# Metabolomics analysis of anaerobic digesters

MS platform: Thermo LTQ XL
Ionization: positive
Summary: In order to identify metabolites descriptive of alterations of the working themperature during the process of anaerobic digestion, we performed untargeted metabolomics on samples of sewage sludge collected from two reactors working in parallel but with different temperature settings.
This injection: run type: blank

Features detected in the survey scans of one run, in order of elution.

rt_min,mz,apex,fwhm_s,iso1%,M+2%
19.00,193.143,7.5e3,8,-,-
19.02,286.119,1.7e4,4,-,-
19.03,81.987,4.1e4,15,-,-
19.03,124.094,2.6e4,60,-,-
19.03,286.107,1.6e4,18,-,-
19.03,153.090,9.0e3,53,-,-
19.03,240.999,6.1e3,13,-,-
19.05,274.273,1.7e4,6,-,-
19.05,199.180,1.1e4,53,-,-
19.05,172.152,7.4e3,20,-,-
19.06,165.109,2.7e5,9,-,-
19.06,112.895,2.8e4,24,-,-
19.06,326.066,1.7e4,27,-,-
19.06,199.001,1.1e4,17,-,-
19.06,184.045,1.0e4,47,-,-
19.06,139.991,5.5e3,5,-,-
19.08,435.252,1.6e4,5,-,-
19.08,109.076,9.2e3,41,-,-
19.08,269.101,7.2e3,11,-,-
19.08,356.352,5.9e3,9,-,-
19.08,568.332,5.4e3,5,-,-
19.11,79.991,7.8e3,6,-,-
19.12,98.975,1.6e4,17,-,-
19.14,139.991,7.6e3,9,-,-
19.14,474.973,5.1e3,9,-,-
19.15,83.060,9.7e3,69,-,-
19.17,164.093,8.0e3,9,-,-
19.17,411.321,8.0e3,25,-,-
19.17,59.053,6.9e3,19,-,-
19.18,165.109,2.7e5,10,-,-
19.18,200.018,1.3e4,30,-,-
19.18,167.110,1.3e4,13,-,-
19.18,507.328,9.0e3,35,-,-
19.18,131.081,6.0e3,7,-,-
19.20,286.119,1.8e4,14,-,-
19.20,326.068,1.2e4,10,-,-
19.20,391.223,9.5e3,15,-,-
19.20,131.162,9.2e3,16,-,-
19.20,378.321,8.5e3,22,-,-
19.21,158.996,2.1e5,15,-,-
19.21,98.975,2.8e4,4,-,-
19.21,268.097,2.3e4,22,-,-
19.21,325.072,1.6e4,10,-,-
19.21,590.425,1.0e4,21,-,-
19.21,66.149,9.9e3,198,-,-
19.21,459.351,8.0e3,10,-,-
19.21,69.044,6.8e3,5,-,-
19.23,118.086,3.6e4,35,-,-
19.23,256.951,1.0e4,7,-,-
19.24,164.140,1.7e4,27,-,-
19.24,165.965,1.1e4,7,-,-
19.24,195.122,1.0e4,23,-,-
19.26,286.106,1.6e4,26,-,-
19.26,83.060,9.4e3,4,-,-
19.27,81.987,3.8e4,18,-,-
19.27,60.057,9.6e3,19,-,-
19.27,193.142,8.6e3,28,-,-
19.27,321.131,8.2e3,12,-,-
19.27,168.122,7.9e3,14,-,-
19.27,655.380,6.1e3,4,-,-
19.30,166.106,1.6e5,171,-,-
19.30,64.015,1.2e5,23,-,-
19.30,302.305,1.3e4,5,-,-
19.30,146.093,1.3e4,13,-,-
19.30,60.045,1.1e4,6,-,-
19.30,206.991,9.6e3,36,-,-
19.30,289.113,9.4e3,10,-,-
19.32,325.072,1.4e4,6,-,-
19.33,112.895,2.5e4,18,-,-
19.33,81.044,6.9e3,8,-,-
19.33,406.202,5.9e3,5,-,-
19.35,455.349,1.5e4,6,-,-
19.35,124.086,1.1e4,17,-,-
19.35,166.116,8.7e3,21,-,-
19.35,240.999,6.7e3,6,-,-
19.35,100.112,6.5e3,11,-,-
19.36,164.117,2.2e4,5,-,-
19.36,325.073,1.7e4,8,-,-
19.41,378.320,9.0e3,15,-,-
19.41,256.950,6.8e3,14,-,-
19.42,219.037,5.3e3,12,-,-
19.44,129.102,9.0e3,10,-,-
19.44,185.021,7.8e3,6,-,-
19.45,200.027,2.2e4,9,-,-
19.45,83.060,1.0e4,12,-,-
19.45,202.027,7.7e3,30,-,-
19.45,199.188,5.8e3,16,-,-
19.47,277.104,9.5e3,47,-,-
19.47,59.047,6.6e3,37,-,-
19.47,158.000,5.9e3,6,-,-
19.48,164.105,5.4e4,8,-,-
19.48,117.113,1.5e4,35,-,-
19.48,198.950,1.0e4,19,-,-
19.48,411.321,7.7e3,12,-,-
19.48,131.162,6.7e3,19,-,-
19.48,139.989,5.5e3,16,-,-
19.50,220.021,7.6e3,16,-,-
19.51,98.975,1.7e4,13,-,-
19.51,114.091,1.5e4,7,-,-
19.51,165.965,1.3e4,10,-,-
